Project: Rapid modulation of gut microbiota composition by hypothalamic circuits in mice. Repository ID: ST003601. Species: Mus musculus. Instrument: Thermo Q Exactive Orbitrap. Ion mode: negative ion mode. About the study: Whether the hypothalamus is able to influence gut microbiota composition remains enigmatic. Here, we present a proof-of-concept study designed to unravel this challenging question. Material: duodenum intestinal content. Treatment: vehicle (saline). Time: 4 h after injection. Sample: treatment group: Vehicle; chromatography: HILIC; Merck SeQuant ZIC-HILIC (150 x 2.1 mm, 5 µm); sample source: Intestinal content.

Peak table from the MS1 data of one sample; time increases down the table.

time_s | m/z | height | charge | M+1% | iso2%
1821 | 164.8922 | 2.1e4 | - | - | -
1821 | 159.8464 | 2.0e4 | - | - | -
1821 | 173.0136 | 1.9e4 | - | - | -
1824 | 82.9724 | 4.7e5 | - | - | -
1824 | 91.0275 | 1.6e5 | - | - | -
1824 | 183.0572 | 7.4e4 | - | - | -
1824 | 295.2282 | 2.6e4 | - | - | -
1824 | 180.0346 | 2.3e4 | - | - | -
1827 | 122.0369 | 1.9e4 | - | - | -
1834 | 125.0006 | 5.8e4 | - | - | -
1837 | 112.8973 | 3.5e4 | - | - | -
1837 | 147.9715 | 2.3e4 | - | - | -
1837 | 174.9788 | 2.1e4 | - | - | -
1837 | 84.0288 | 1.7e4 | - | - | -
1840 | 112.9828 | 6.4e4 | - | - | -
1840 | 122.0010 | 4.9e4 | - | - | -
1840 | 185.0233 | 3.5e4 | - | - | -
1840 | 253.8350 | 3.2e4 | - | - | -
1840 | 144.0467 | 2.8e4 | - | - | -
1840 | 170.0472 | 2.5e4 | - | - | -
1844 | 90.9818 | 1.3e5 | - | - | -
1844 | 115.0050 | 1.2e5 | - | - | -
1844 | 140.0115 | 8.7e4 | - | - | -
1844 | 91.0219 | 3.2e4 | - | - | -
1844 | 215.0331 | 2.6e4 | - | - | -
1844 | 246.9272 | 2.5e4 | - | - | -
1844 | 124.0416 | 2.0e4 | - | - | -
1844 | 382.1307 | 1.7e4 | - | - | -
1847 | 82.9724 | 5.3e5 | - | - | -
1847 | 94.9259 | 4.9e5 | - | - | -
1847 | 66.0098 | 4.4e5 | - | - | -
1847 | 62.9853 | 6.5e4 | - | - | -
1847 | 113.0258 | 3.2e4 | - | - | -
1847 | 208.9860 | 3.0e4 | - | - | -
1847 | 145.9248 | 2.9e4 | - | - | -
1847 | 119.9872 | 2.9e4 | - | - | -
1847 | 173.0941 | 2.7e4 | - | - | -
1847 | 87.0036 | 2.6e4 | - | - | -
1847 | 124.0086 | 2.6e4 | - | - | -
1847 | 154.9199 | 2.5e4 | - | - | -
1847 | 177.9138 | 2.5e4 | - | - | -
1847 | 201.9842 | 2.0e4 | - | - | -
1847 | 190.9742 | 1.6e4 | - | - | -
1850 | 92.9287 | 8.0e5 | - | - | -
1850 | 91.0265 | 7.7e4 | - | - | -
1850 | 150.0020 | 4.3e4 | - | - | -
1850 | 148.0296 | 3.3e4 | - | - | -
1850 | 195.9770 | 2.7e4 | - | - | -
1853 | 182.9231 | 8.0e4 | - | - | -
1853 | 228.9018 | 4.8e4 | - | - | -
1853 | 172.9425 | 3.3e4 | - | - | -
1853 | 211.0367 | 2.7e4 | - | - | -
1853 | 98.0256 | 2.6e4 | - | - | -
1853 | 210.8434 | 2.4e4 | - | - | -
1853 | 112.9551 | 2.2e4 | - | - | -
1853 | 121.9526 | 2.2e4 | - | - | -
1853 | 185.0939 | 1.8e4 | - | - | -
1856 | 91.0284 | 1.1e5 | - | - | -
1856 | 185.8962 | 2.4e4 | - | - | -
1856 | 191.0205 | 2.3e4 | - | - | -
1856 | 167.9967 | 1.7e4 | - | - | -
1860 | 132.9931 | 7.7e5 | - | - | -
1860 | 137.0005 | 7.4e4 | - | - | -
1860 | 229.0131 | 5.8e4 | - | - | -
1860 | 146.9733 | 5.1e4 | - | - | -
1860 | 202.9299 | 3.0e4 | - | - | -
1860 | 164.8921 | 2.2e4 | - | - | -
1860 | 298.1566 | 1.9e4 | - | - | -
1860 | 128.9956 | 1.8e4 | - | - | -
1863 | 61.9899 | 6.7e4 | - | - | -
1863 | 400.2793 | 2.9e4 | - | - | -
1863 | 766.5444 | 2.8e4 | - | - | -
1863 | 148.0166 | 2.7e4 | - | - | -
1863 | 174.9651 | 2.6e4 | - | - | -
1863 | 119.0265 | 2.5e4 | - | - | -
1863 | 187.0266 | 2.3e4 | - | - | -
1863 | 156.0676 | 2.3e4 | - | - | -
1863 | 142.0117 | 2.0e4 | - | - | -
1866 | 200.0323 | 3.4e4 | - | - | -
1866 | 162.8438 | 2.9e4 | - | - | -
1866 | 304.2363 | 2.5e4 | - | - | -
1869 | 135.0214 | 4.7e4 | - | - | -
1869 | 514.2840 | 3.3e4 | - | - | -
1869 | 213.9383 | 3.3e4 | - | - | -
1869 | 353.2007 | 3.2e4 | - | - | -
1869 | 109.0169 | 2.8e4 | - | - | -
1869 | 132.0680 | 2.5e4 | - | - | -
1869 | 191.1085 | 2.2e4 | - | - | -
1869 | 185.0574 | 1.9e4 | - | - | -
1873 | 132.0217 | 2.7e4 | - | - | -
1873 | 350.1257 | 2.5e4 | - | - | -
1876 | 182.9817 | 4.1e5 | - | - | -
1876 | 94.0166 | 3.0e4 | - | - | -
1876 | 152.0112 | 2.8e4 | - | - | -
1876 | 161.8770 | 2.5e4 | - | - | -
1879 | 92.0107 | 4.1e4 | - | - | -
1882 | 289.0677 | 2.8e4 | - | - | -
1882 | 453.2860 | 2.3e4 | - | - | -
1882 | 185.8965 | 2.3e4 | - | - | -
1885 | 135.9722 | 4.1e5 | - | - | -
1885 | 137.0005 | 8.1e4 | - | - | -
1885 | 200.9321 | 3.2e4 | - | - | -
1885 | 186.0427 | 3.1e4 | - | - | -
1885 | 166.8342 | 2.8e4 | - | - | -
1885 | 185.0938 | 2.5e4 | - | - | -
1885 | 157.0519 | 2.2e4 | - | - | -
1885 | 183.0109 | 2.2e4 | - | - | -
1889 | 83.0255 | 4.5e5 | 1 | 5 | -
1889 | 112.9915 | 7.5e4 | - | - | -
1889 | 229.0853 | 3.5e4 | - | - | -
1889 | 243.8995 | 2.6e4 | - | - | -
1889 | 175.0621 | 2.5e4 | - | - | -
1889 | 115.0414 | 2.4e4 | - | - | -
1889 | 291.8988 | 2.3e4 | - | - | -
1889 | 133.9966 | 1.9e4 | - | - | -
1889 | 138.0573 | 1.4e4 | - | - | -
1892 | 140.0113 | 5.5e4 | - | - | -
1895 | 201.9979 | 2.9e4 | - | - | -
1895 | 101.9822 | 2.5e4 | - | - | -
1895 | 123.9358 | 2.0e4 | - | - | -
1895 | 112.9551 | 1.6e4 | - | - | -
1898 | 66.0098 | 4.7e5 | - | - | -
1898 | 112.9827 | 6.0e4 | - | - | -
1898 | 304.2362 | 2.7e4 | - | - | -
1898 | 182.9597 | 2.2e4 | - | - | -
1898 | 162.9138 | 2.0e4 | - | - | -
1902 | 91.0004 | 2.0e5 | - | - | -
1902 | 146.9611 | 5.4e4 | - | - | -
1902 | 168.0314 | 3.5e4 | - | - | -
1902 | 213.9115 | 3.1e4 | - | - | -
1902 | 183.0186 | 2.5e4 | - | - | -
1902 | 135.8960 | 1.5e4 | - | - | -
1905 | 229.0882 | 4.2e4 | - | - | -
1905 | 453.2866 | 2.7e4 | - | - | -
1905 | 157.8732 | 2.4e4 | - | - | -
1905 | 135.0519 | 2.4e4 | - | - | -
1905 | 226.0651 | 2.3e4 | - | - | -
1905 | 183.0417 | 2.2e4 | - | - | -
1905 | 141.0214 | 1.4e4 | - | - | -
1908 | 91.0013 | 6.2e5 | - | - | -
1908 | 91.0276 | 1.7e5 | - | - | -
1908 | 337.2059 | 2.8e4 | - | - | -
1908 | 211.0364 | 2.7e4 | - | - | -
1908 | 180.9010 | 2.4e4 | - | - | -
1911 | 112.9828 | 6.5e4 | - | - | -
1911 | 137.9064 | 2.0e4 | - | - | -
1911 | 164.0001 | 1.8e4 | - | - | -
1914 | 124.0082 | 2.5e4 | - | - | -
1914 | 156.0319 | 2.1e4 | - | - | -
1918 | 117.0572 | 1.9e4 | - | - | -
1921 | 82.9724 | 5.2e5 | - | - | -
1921 | 127.0050 | 2.9e4 | - | - | -
1921 | 213.9382 | 2.6e4 | - | - | -
1921 | 450.2863 | 2.5e4 | - | - | -
1921 | 161.9147 | 2.5e4 | - | - | -
1921 | 191.1086 | 2.4e4 | - | - | -
1921 | 137.9680 | 2.4e4 | - | - | -
1921 | 173.0941 | 2.3e4 | - | - | -
1921 | 94.0122 | 2.3e4 | - | - | -
1921 | 112.9554 | 1.8e4 | - | - | -
1921 | 329.9231 | 1.7e4 | - | - | -
1924 | 177.0426 | 3.8e4 | - | - | -
1924 | 167.0111 | 2.6e4 | - | - | -
1924 | 400.2791 | 2.2e4 | - | - | -
1924 | 172.0988 | 2.2e4 | - | - | -
1924 | 120.9978 | 1.8e4 | - | - | -
1927 | 61.9900 | 6.7e4 | - | - | -
1927 | 109.0170 | 3.3e4 | - | - | -
1927 | 137.0117 | 3.1e4 | - | - | -
1927 | 90.9865 | 2.6e4 | - | - | -
1927 | 283.2644 | 2.4e4 | - | - | -
1927 | 252.9419 | 2.3e4 | - | - | -
1927 | 266.1511 | 1.7e4 | - | - | -
1931 | 164.0116 | 2.6e4 | - | - | -
1931 | 128.9955 | 2.5e4 | - | - | -
1931 | 169.0631 | 2.1e4 | - | - | -
1931 | 304.2362 | 1.8e4 | - | - | -
1934 | 200.0323 | 3.5e4 | - | - | -
1934 | 176.0478 | 1.4e4 | - | - | -
1940 | 61.9863 | 5.6e4 | - | - | -
1940 | 215.0331 | 2.2e4 | - | - | -
1940 | 327.0949 | 2.2e4 | - | - | -
1940 | 154.0522 | 2.2e4 | - | - | -
1943 | 91.0016 | 6.8e5 | - | - | -
1943 | 186.0427 | 3.4e4 | - | - | -
1943 | 126.9817 | 3.3e4 | - | - | -
1943 | 298.1562 | 2.5e4 | - | - | -
1943 | 132.0679 | 2.4e4 | - | - | -
1943 | 128.9304 | 2.0e4 | - | - | -
1943 | 147.0213 | 1.7e4 | - | - | -
1947 | 137.0004 | 6.5e4 | - | - | -
1947 | 165.0568 | 3.5e4 | - | - | -
1947 | 120.0216 | 3.3e4 | - | - | -
1947 | 205.8403 | 1.9e4 | - | - | -
1947 | 189.0782 | 1.9e4 | - | - | -
1950 | 146.9733 | 5.6e4 | - | - | -
1950 | 766.5421 | 3.3e4 | - | - | -
1956 | 137.9063 | 2.3e4 | - | - | -
1956 | 119.0265 | 1.6e4 | - | - | -
1960 | 313.1646 | 2.2e4 | - | - | -
1963 | 127.0050 | 2.7e4 | - | - | -
1963 | 123.9357 | 2.0e4 | - | - | -
1966 | 140.9875 | 6.7e4 | - | - | -
